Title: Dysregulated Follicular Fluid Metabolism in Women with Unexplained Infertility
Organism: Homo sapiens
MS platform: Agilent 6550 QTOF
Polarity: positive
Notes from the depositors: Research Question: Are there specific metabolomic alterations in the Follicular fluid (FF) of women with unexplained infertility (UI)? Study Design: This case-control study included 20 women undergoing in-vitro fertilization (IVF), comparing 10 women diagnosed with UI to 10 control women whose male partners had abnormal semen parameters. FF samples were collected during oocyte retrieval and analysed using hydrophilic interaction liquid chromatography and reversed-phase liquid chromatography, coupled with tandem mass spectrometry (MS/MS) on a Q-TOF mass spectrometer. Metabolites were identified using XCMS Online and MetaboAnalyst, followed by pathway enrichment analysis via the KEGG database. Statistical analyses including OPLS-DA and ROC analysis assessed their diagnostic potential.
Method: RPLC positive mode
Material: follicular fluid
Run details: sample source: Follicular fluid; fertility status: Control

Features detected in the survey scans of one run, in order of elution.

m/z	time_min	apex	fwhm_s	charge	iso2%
179.1399	19.98	3.2e2	22	-	-
135.9670	20.03	4.4e2	78	-	-
219.0186	20.03	3.8e2	19	-	-
235.0901	20.03	3.7e2	48	-	-
318.9278	20.03	2.7e2	23	-	-
207.1340	20.04	4.5e2	45	-	-
150.0885	20.04	4.4e2	28	-	-
256.9697	20.04	3.8e2	26	-	-
107.0249	20.06	5.4e2	23	-	-
241.9523	20.06	3.8e2	36	-	-
214.0494	20.06	3.0e2	15	-	-
175.1427	20.06	2.7e2	24	-	-
114.0599	20.08	1.1e3	8	-	-
100.0504	20.08	8.9e2	136	-	-
156.0088	20.08	5.2e2	50	-	-
227.0129	20.08	4.5e2	35	-	-
129.9686	20.08	4.1e2	19	-	-
161.0135	20.08	3.7e2	31	-	-
185.9084	20.08	3.0e2	12	-	-
146.0585	20.12	1.5e3	42	-	-
179.0243	20.12	1.2e3	19	-	-
170.0205	20.12	3.9e2	46	-	-
147.9829	20.12	3.2e2	18	-	-
225.1080	20.12	2.8e2	19	-	-
172.0034	20.18	1.8e3	78	-	-
122.0465	20.18	7.3e2	19	-	-
200.9983	20.18	6.9e2	63	-	-
206.0989	20.18	5.9e2	23	-	-
166.0482	20.18	5.7e2	54	-	-
268.1004	20.18	5.7e2	108	-	-
207.0971	20.18	5.5e2	28	-	-
122.0946	20.18	4.7e2	110	-	-
148.0012	20.18	3.5e2	15	-	-
385.3411	20.18	3.5e2	14	-	-
275.9775	20.18	3.2e2	9	-	-
279.0736	20.18	2.6e2	15	-	-
147.0511	20.20	1.6e3	178	-	-
146.0718	20.20	7.9e2	10	-	-
181.0123	20.20	7.4e2	47	-	-
115.0840	20.20	7.3e2	33	-	-
216.0603	20.20	5.7e2	63	-	-
164.0468	20.20	5.2e2	17	-	-
252.1051	20.20	4.4e2	101	-	-
251.0866	20.20	4.4e2	18	-	-
261.1273	20.20	3.7e2	44	-	-
153.0628	20.21	8.1e2	32	-	-
169.0491	20.21	7.7e2	41	-	-
229.0648	20.21	6.4e2	74	-	-
262.9265	20.21	4.4e2	59	-	-
282.2742	20.21	2.9e2	25	-	-
192.0158	20.23	1.3e3	13	-	-
114.0635	20.23	1.0e3	10	-	-
132.0628	20.23	5.3e2	41	-	-
243.0796	20.23	4.2e2	12	-	-
163.1086	20.23	4.1e2	31	-	-
312.3217	20.23	3.4e2	16	-	-
127.1098	20.23	3.4e2	20	-	-
161.0686	20.27	7.3e2	128	-	-
201.0989	20.27	6.8e2	81	-	-
231.0834	20.27	5.0e2	40	-	-
160.0930	20.27	4.6e2	44	-	-
138.9615	20.27	3.6e2	16	-	-
320.8957	20.27	3.4e2	13	-	-
297.2165	20.27	3.4e2	13	-	-
542.5868	20.27	3.2e2	20	-	-
340.3513	20.27	2.6e2	12	-	-
141.0368	20.28	1.3e3	21	-	-
146.0774	20.28	8.8e2	34	-	-
256.0432	20.28	6.1e2	68	-	-
100.5309	20.28	5.9e2	14	-	-
131.9808	20.28	5.3e2	59	-	-
128.9597	20.28	5.2e2	61	-	-
326.9116	20.28	4.2e2	16	-	-
205.0812	20.28	4.0e2	32	-	-
101.0585	20.28	3.7e2	10	-	-
203.0787	20.28	3.7e2	23	-	-
123.0048	20.28	2.5e2	12	-	-
159.0640	20.36	7.7e2	32	-	-
250.9835	20.36	7.5e2	14	-	-
166.0842	20.36	5.1e2	85	-	-
214.0476	20.36	4.1e2	31	-	-
362.6958	20.36	3.6e2	20	-	-
120.0288	20.36	3.0e2	15	-	-
221.1500	20.36	2.9e2	17	-	-
147.9798	20.38	4.0e2	12	-	-
242.9198	20.38	3.1e2	26	-	-
159.9708	20.40	8.0e2	14	-	-
195.1333	20.40	6.3e2	14	-	-
170.0460	20.40	5.5e2	13	-	-
300.9606	20.40	5.4e2	42	-	-
223.0886	20.40	4.2e2	42	-	-
162.1096	20.40	4.2e2	37	-	-
196.8599	20.40	3.8e2	34	-	-
133.0832	20.40	3.7e2	19	-	-
510.8318	20.40	3.6e2	25	-	-
173.0725	20.41	1.2e3	16	-	-
141.0891	20.41	5.5e2	23	-	-
188.0037	20.41	3.7e2	14	-	-
238.0676	20.41	3.3e2	8	-	-
165.0521	20.43	9.7e2	57	-	-
103.0525	20.43	6.4e2	5	-	-
164.0415	20.43	6.0e2	16	-	-
199.0421	20.43	5.8e2	8	-	-
115.9574	20.43	5.1e2	15	-	-
102.1260	20.43	4.7e2	45	-	-
145.1311	20.43	4.6e2	39	-	-
101.0298	20.43	4.5e2	16	-	-
129.5507	20.45	5.5e2	14	-	-
155.0686	20.45	5.1e2	5	-	-
128.1048	20.45	4.4e2	15	-	-
245.9183	20.45	2.6e2	11	-	-
101.0775	20.46	9.9e2	304	-	-
153.0640	20.46	8.4e2	27	-	-
189.0880	20.46	3.9e2	15	-	-
184.9842	20.46	3.6e2	52	-	-
225.0638	20.46	3.3e2	14	-	-
239.0266	20.50	7.9e2	58	-	-
208.9809	20.50	6.2e2	135	-	-
207.0587	20.50	4.5e2	13	-	-
164.0660	20.50	3.4e2	12	-	-
161.0559	20.58	9.6e2	14	-	-
199.0873	20.58	6.8e2	22	-	-
213.0145	20.58	5.7e2	35	-	-
141.0987	20.58	4.6e2	77	-	-
147.9809	20.58	4.6e2	26	-	-
205.0441	20.58	4.5e2	26	-	-
171.9791	20.58	4.2e2	35	-	-
281.0886	20.58	3.7e2	68	-	-
313.2128	20.58	3.4e2	12	-	-
103.9538	20.58	3.0e2	15	-	-
215.0874	20.60	9.1e2	35	-	-
161.0682	20.60	7.4e2	11	-	-
193.0460	20.60	6.5e2	183	-	-
145.0980	20.60	5.5e2	149	-	-
170.0476	20.60	4.8e2	11	-	-
231.0814	20.60	4.5e2	13	-	-
202.1025	20.60	4.2e2	30	-	-
178.9926	20.61	5.6e2	51	-	-
182.0649	20.61	5.1e2	15	-	-
252.7968	20.61	4.6e2	35	-	-
139.0154	20.61	3.8e2	25	-	-
281.2430	20.63	6.1e2	175	-	-
162.1096	20.63	4.4e2	13	-	-
211.1291	20.63	4.2e2	33	-	-
476.6137	20.63	2.9e2	11	-	-
192.0278	20.65	9.2e2	19	-	-
155.1045	20.65	8.2e2	45	-	-
141.0361	20.65	6.9e2	10	-	-
211.0836	20.65	5.9e2	23	-	-
149.9969	20.65	4.8e2	22	-	-
190.0454	20.65	4.5e2	27	-	-
334.9446	20.65	4.0e2	126	-	-
167.0715	20.65	3.8e2	16	-	-
161.0925	20.65	3.2e2	12	-	-
227.0731	20.66	6.7e2	68	-	-
663.4443	20.66	4.2e2	14	-	-
259.1115	20.66	3.5e2	21	-	-
385.3418	20.66	3.3e2	11	-	-
176.0783	20.66	3.2e2	18	-	-
254.8195	20.66	3.0e2	23	-	-
143.0385	20.70	1.2e3	58	-	-
148.0934	20.70	6.1e2	44	-	-
103.0527	20.70	3.5e2	14	-	-
172.0927	20.70	3.2e2	26	-	-
259.0525	20.77	9.1e2	48	-	-
171.0589	20.77	7.5e2	35	-	-
122.0459	20.77	6.6e2	19	-	-
175.1106	20.77	4.8e2	14	-	-
282.0789	20.77	4.7e2	53	-	-
191.1023	20.77	4.0e2	47	-	-
238.0676	20.77	3.6e2	13	-	-
150.0882	20.77	3.2e2	23	-	-
155.0671	20.78	5.1e2	17	-	-
219.0218	20.78	4.9e2	44	-	-
253.2121	20.78	4.5e2	24	-	-
102.1258	20.78	3.8e2	13	-	-
267.0790	20.82	6.7e2	25	-	-
178.1041	20.82	4.4e2	71	-	-
107.0246	20.82	4.3e2	26	-	-
179.1395	20.82	4.2e2	35	-	-
250.0549	20.82	4.1e2	23	-	-
189.0631	20.82	4.0e2	14	-	-
199.0840	20.84	6.1e2	27	-	-
131.9812	20.84	5.8e2	21	-	-
234.0724	20.84	3.5e2	22	-	-
197.0767	20.86	6.7e2	69	-	-
168.0624	20.86	6.6e2	7	-	-
117.9910	20.86	5.7e2	61	-	-
128.1415	20.86	5.5e2	14	-	-
231.0827	20.86	5.3e2	28	-	-
163.1092	20.86	4.7e2	36	-	-
241.9524	20.86	4.5e2	61	-	-
216.0207	20.86	4.0e2	10	-	-
256.9687	20.86	3.9e2	38	-	-
147.9460	20.86	3.8e2	11	-	-
300.8272	20.86	2.8e2	6	-	-
207.0977	20.87	5.9e2	42	-	-
164.0457	20.87	5.6e2	23	-	-
194.0084	20.87	5.3e2	34	-	-
100.0503	20.94	6.7e2	35	-	-
167.0677	20.94	6.4e2	21	-	-
213.0707	20.94	5.4e2	28	-	-
221.0749	20.94	5.1e2	20	-	-
157.9707	20.94	5.0e2	63	-	-
143.9564	20.94	3.8e2	19	-	-
154.0826	20.94	3.5e2	10	-	-
418.6544	20.94	2.9e2	11	-	-
141.0896	20.96	6.2e2	19	-	-
149.9391	20.96	5.0e2	19	-	-
114.0619	20.98	1.0e3	90	-	-
127.0715	20.98	8.9e2	48	-	-
134.0700	20.98	6.2e2	21	-	-
312.7714	20.98	5.8e2	24	-	-
171.0559	20.98	5.6e2	21	-	-
277.9731	20.98	5.4e2	60	-	-
131.0505	20.98	4.8e2	52	-	-
256.8167	20.98	4.6e2	104	-	-
156.5754	20.98	4.2e2	15	-	-
351.2021	20.98	3.4e2	11	-	-
144.9908	21.01	9.2e2	12	-	-
161.0685	21.01	7.2e2	64	-	-
101.0219	21.01	5.4e2	39	-	-
196.0711	21.01	3.6e2	17	-	-
170.9912	21.01	3.3e2	15	-	-
295.2229	21.01	2.4e2	13	-	-
200.0889	21.03	8.4e2	108	-	-
182.0754	21.03	6.0e2	34	-	-
199.9740	21.03	5.5e2	17	-	-
259.0461	21.03	5.1e2	23	-	-
129.0676	21.03	5.0e2	13	-	-
128.5747	21.03	4.9e2	38	-	-
215.0137	21.03	4.8e2	18	-	-
241.0445	21.03	4.3e2	16	-	-
254.8180	21.03	4.0e2	11	-	-
141.0365	21.05	7.3e2	16	-	-
136.0385	21.05	7.1e2	34	-	-
178.1038	21.05	5.7e2	36	-	-
101.0179	21.05	5.1e2	45	-	-
383.3252	21.05	4.5e2	32	-	-
227.1970	21.05	4.4e2	13	-	-
197.1142	21.05	3.4e2	26	-	-
102.9458	21.05	3.4e2	7	-	-
663.4441	21.05	2.8e2	9	-	-
198.8579	21.05	2.7e2	11	-	-
159.9685	21.06	1.0e3	45	-	-
215.0864	21.06	9.5e2	59	-	-
155.0672	21.06	6.9e2	13	-	-
133.0623	21.06	4.9e2	53	-	-
164.0675	21.06	4.4e2	8	-	-
269.0600	21.06	3.7e2	14	-	-
183.0627	21.06	2.8e2	18	-	-
360.6985	21.08	5.2e2	151	-	-
214.0740	21.08	4.8e2	16	-	-
170.0445	21.08	4.2e2	12	-	-
293.2396	21.08	4.1e2	33	-	-
101.0580	21.08	3.8e2	34	-	-
154.1293	21.08	3.5e2	14	-	-
542.5863	21.08	3.2e2	14	-	-
233.1121	21.08	2.6e2	10	-	-
133.9718	21.15	9.6e2	16	-	-
235.0730	21.15	5.7e2	9	-	-
156.0078	21.15	5.7e2	28	-	-
207.1343	21.15	5.0e2	108	-	-
229.0652	21.15	4.7e2	35	-	-
237.0636	21.15	4.6e2	47	-	-
198.1196	21.15	3.7e2	53	-	-
132.0413	21.15	3.4e2	18	-	-
126.0891	21.15	2.9e2	11	-	-
146.9921	21.16	9.1e2	8	-	-
139.0150	21.16	6.9e2	10	-	-
213.0147	21.16	4.8e2	37	-	-
258.9260	21.16	4.1e2	43	-	-
255.1560	21.16	3.7e2	16	-	-
194.8389	21.16	3.1e2	18	-	-
259.0804	21.18	5.9e2	91	-	-
253.2125	21.18	5.0e2	52	-	-
434.8515	21.18	3.8e2	56	-	-
192.0143	21.20	1.2e3	34	-	-
153.0645	21.20	7.5e2	15	-	-
144.9791	21.20	7.1e2	5	-	-
182.9823	21.20	5.5e2	59	-	-
286.9300	21.20	4.2e2	72	-	-
250.0575	21.20	3.6e2	11	-	-
131.0122	21.21	6.7e2	37	-	-
167.1402	21.21	4.7e2	16	-	-
103.0526	21.21	4.3e2	20	-	-
300.8266	21.21	4.3e2	14	-	-
275.9775	21.21	3.2e2	19	-	-
195.1329	21.23	8.0e2	12	-	-
114.0531	21.23	5.9e2	10	-	-
150.0883	21.23	4.7e2	17	-	-
135.9639	21.23	3.5e2	5	-	-
169.0135	21.23	3.3e2	6	-	-
159.0671	21.25	6.1e2	6	-	-
189.0649	21.25	5.7e2	27	-	-
231.0492	21.25	5.1e2	55	-	-
138.9613	21.25	4.8e2	12	-	-
229.0083	21.25	4.2e2	24	-	-
245.9180	21.25	4.1e2	14	-	-
312.7679	21.25	3.8e2	12	-	-
234.0752	21.26	4.9e2	9	-	-
335.0347	21.26	4.3e2	26	-	-
320.8932	21.26	3.7e2	23	-	-
175.1438	21.26	3.4e2	11	-	-
195.0851	21.28	1.1e3	38	-	-
120.0877	21.28	9.8e2	70	-	-
195.0047	21.28	5.8e2	51	-	-
134.0774	21.28	5.3e2	26	-	-
301.9623	21.28	3.8e2	12	-	-
357.0569	21.28	3.3e2	28	-	-
189.0180	21.34	9.8e2	14	-	-
171.0590	21.34	9.1e2	10	-	-
252.7970	21.34	4.5e2	82	-	-
101.9917	21.34	4.0e2	21	-	-
161.0928	21.34	4.0e2	34	-	-
345.0188	21.34	3.4e2	11	-	-
147.0488	21.38	1.3e3	24	-	-
178.0675	21.38	1.0e3	41	-	-
211.0839	21.38	4.5e2	52	-	-
131.9818	21.38	4.5e2	37	-	-
256.8168	21.38	3.6e2	14	-	-
172.9533	21.38	3.2e2	21	-	-
144.9950	21.40	9.5e2	30	-	-
181.0133	21.40	8.2e2	53	-	-
132.0633	21.40	6.2e2	49	-	-
191.1026	21.40	5.5e2	32	-	-
114.9642	21.40	4.9e2	32	-	-
219.0943	21.40	4.4e2	24	-	-
102.1261	21.40	4.2e2	43	-	-
219.0257	21.40	3.7e2	11	-	-
120.0511	21.42	1.0e3	99	-	-
192.0272	21.42	8.0e2	23	-	-
216.0598	21.42	5.5e2	28	-	-
160.0930	21.42	5.3e2	15	-	-
199.0460	21.42	5.0e2	14	-	-
237.0642	21.42	4.9e2	22	-	-
249.1066	21.42	4.5e2	19	-	-
213.0731	21.42	4.5e2	13	-	-
175.1110	21.42	4.2e2	24	-	-
370.7130	21.42	3.9e2	18	-	-
164.0675	21.42	3.8e2	20	-	-
199.0891	21.43	8.4e2	22	-	-
153.0647	21.43	7.0e2	30	-	-
100.0509	21.43	6.6e2	21	-	-
231.0810	21.43	6.1e2	35	-	-
205.0433	21.43	6.1e2	36	-	-
255.1030	21.43	4.8e2	39	-	-
153.0614	21.47	8.0e2	21	-	-
268.1000	21.47	5.2e2	41	-	-
109.0258	21.47	5.0e2	27	-	-
146.0585	21.53	1.3e3	52	-	-
267.0753	21.53	6.3e2	61	-	-
174.0728	21.53	4.7e2	31	-	-
297.9966	21.53	3.9e2	20	-	-
254.8192	21.53	3.7e2	22	-	-
225.1091	21.53	3.4e2	18	-	-
343.9632	21.53	3.1e2	43	-	-
358.8731	21.53	2.7e2	12	-	-
206.0992	21.58	5.3e2	42	-	-
482.6311	21.58	3.0e2	25	-	-
372.7314	21.58	2.8e2	16	-	-
101.0308	21.59	6.2e2	30	-	-
179.1395	21.59	4.4e2	35	-	-
300.9599	21.59	3.9e2	33	-	-
102.9465	21.59	3.5e2	15	-	-
103.0521	21.59	3.5e2	43	-	-
334.0188	21.59	3.5e2	39	-	-
277.9711	21.59	3.4e2	19	-	-
129.0529	21.61	1.1e3	80	-	-
141.0892	21.61	7.8e2	25	-	-
145.1313	21.61	5.7e2	32	-	-
145.0991	21.61	5.4e2	25	-	-
510.8325	21.61	3.3e2	39	-	-
218.0554	21.61	2.8e2	16	-	-
145.9982	21.63	4.5e2	16	-	-
171.9793	21.63	3.5e2	18	-	-
201.0004	21.64	7.2e2	36	-	-
213.0639	21.64	4.4e2	19	-	-
149.0343	21.64	4.4e2	20	-	-
100.5311	21.64	3.9e2	21	-	-
536.5709	21.64	3.8e2	21	-	-
185.0282	21.64	3.7e2	10	-	-
170.0210	21.64	3.7e2	33	-	-
199.0847	21.70	9.0e2	34	-	-
115.0840	21.70	7.7e2	25	-	-
259.0825	21.70	6.1e2	10	-	-
208.9811	21.70	5.4e2	35	-	-
170.0480	21.70	5.0e2	41	-	-
128.9485	21.70	4.9e2	40	-	-
282.0798	21.70	4.6e2	33	-	-
241.9534	21.70	4.3e2	10	-	-
542.5858	21.70	3.2e2	13	-	-
146.9766	21.70	3.1e2	19	-	-
426.6711	21.75	6.4e2	67	-	-
310.3061	21.75	5.3e2	88	-	-
252.1054	21.75	3.9e2	47	-	-
150.0884	21.75	3.6e2	20	-	-
314.7706	21.75	3.4e2	20	-	-
127.0715	21.76	1.0e3	26	-	-
167.0675	21.76	7.3e2	68	-	-
